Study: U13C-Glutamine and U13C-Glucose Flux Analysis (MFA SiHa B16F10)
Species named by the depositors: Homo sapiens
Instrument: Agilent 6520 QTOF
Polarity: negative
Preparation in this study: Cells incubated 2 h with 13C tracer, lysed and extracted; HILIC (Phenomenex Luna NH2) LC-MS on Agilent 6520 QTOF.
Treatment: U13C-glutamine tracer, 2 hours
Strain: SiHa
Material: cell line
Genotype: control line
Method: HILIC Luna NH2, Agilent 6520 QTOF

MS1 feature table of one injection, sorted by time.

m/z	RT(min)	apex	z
994.937	2.71	1.0e3	-
319.006	2.71	9.9e2	-
277.073	2.72	1.5e3	-
564.357	2.72	1.2e3	1
390.164	2.72	1.1e3	-
356.103	2.74	1.3e3	-
114.028	2.74	1.2e3	-
187.043	2.74	1.0e3	-
219.042	2.77	1.7e3	-
374.138	2.77	1.2e3	-
360.009	2.79	1.8e3	-
247.058	2.79	1.5e3	-
232.923	2.79	1.1e3	-
218.038	2.81	1.7e3	-
471.080	2.82	2.7e3	-
473.095	2.82	2.0e3	-
149.043	2.82	1.3e3	-
470.082	2.82	1.2e3	-
559.183	2.82	1.1e3	-
731.531	2.82	1.0e3	1
284.037	2.84	2.6e3	-
219.045	2.84	2.2e3	-
277.074	2.84	2.1e3	-
255.086	2.87	1.2e3	-
239.074	2.89	2.1e3	-
375.133	2.89	1.4e3	-
472.095	2.89	1.2e3	-
310.123	2.89	1.2e3	-
112.051	2.89	1.1e3	-
719.532	2.91	1.9e3	-
556.168	2.92	3.2e3	-
249.078	2.92	1.3e3	-
337.095	2.92	1.3e3	-
473.281	2.94	1.9e3	-
433.136	2.94	1.5e3	-
401.125	2.94	1.4e3	-
148.991	2.97	2.8e3	-
335.225	2.99	3.2e3	1
588.438	2.99	2.1e3	1
709.501	2.99	1.1e3	-
221.011	3.01	1.5e3	-
425.256	3.02	2.3e3	1
439.271	3.02	2.0e3	1
431.104	3.02	1.2e3	-
868.529	3.02	1.2e3	-
527.324	3.02	1.0e3	-
685.528	3.04	2.2e3	-
843.518	3.04	2.2e3	1
294.180	3.04	1.8e3	-
483.298	3.04	1.2e3	1
817.503	3.06	2.7e3	-
614.454	3.06	2.7e3	-
659.512	3.06	1.7e3	-
841.507	3.06	1.2e3	-
395.248	3.07	2.8e3	1
118.981	3.07	1.9e3	-
358.956	3.07	1.6e3	-
469.284	3.07	1.4e3	-
411.244	3.07	1.4e3	-
281.107	3.07	1.3e3	-
427.128	3.07	1.0e3	-
791.488	3.09	2.8e3	1
746.548	3.09	2.4e3	-
323.191	3.09	2.3e3	-
463.297	3.09	1.7e3	-
411.238	3.09	1.3e3	-
485.280	3.09	1.0e3	-
468.303	3.09	9.8e2	-
397.227	3.11	1.9e3	-
818.513	3.11	1.5e3	-
685.524	3.12	1.9e3	-
263.097	3.12	1.5e3	-
694.500	3.12	1.1e3	1
353.201	3.14	3.3e3	-
793.500	3.14	2.8e3	1
845.532	3.14	2.4e3	-
462.300	3.14	2.2e3	-
660.844	3.14	2.1e3	1
762.553	3.14	1.9e3	-
187.041	3.14	1.7e3	-
208.071	3.14	1.6e3	-
377.238	3.14	1.5e3	-
243.070	3.14	1.3e3	-
441.256	3.14	1.2e3	-
615.454	3.14	1.2e3	-
363.222	3.16	1.4e3	-
770.509	3.16	1.1e3	-
524.279	3.16	1.1e3	-
473.094	3.17	1.4e3	-
465.160	3.17	1.2e3	-
526.292	3.17	1.2e3	-
256.234	3.17	9.9e2	-
743.486	3.19	1.8e3	1
335.196	3.19	1.7e3	-
263.099	3.19	1.4e3	-
316.999	3.19	1.1e3	-
280.980	3.21	2.7e3	-
769.503	3.21	2.0e3	-
500.278	3.21	1.7e3	1
846.544	3.21	1.1e3	-
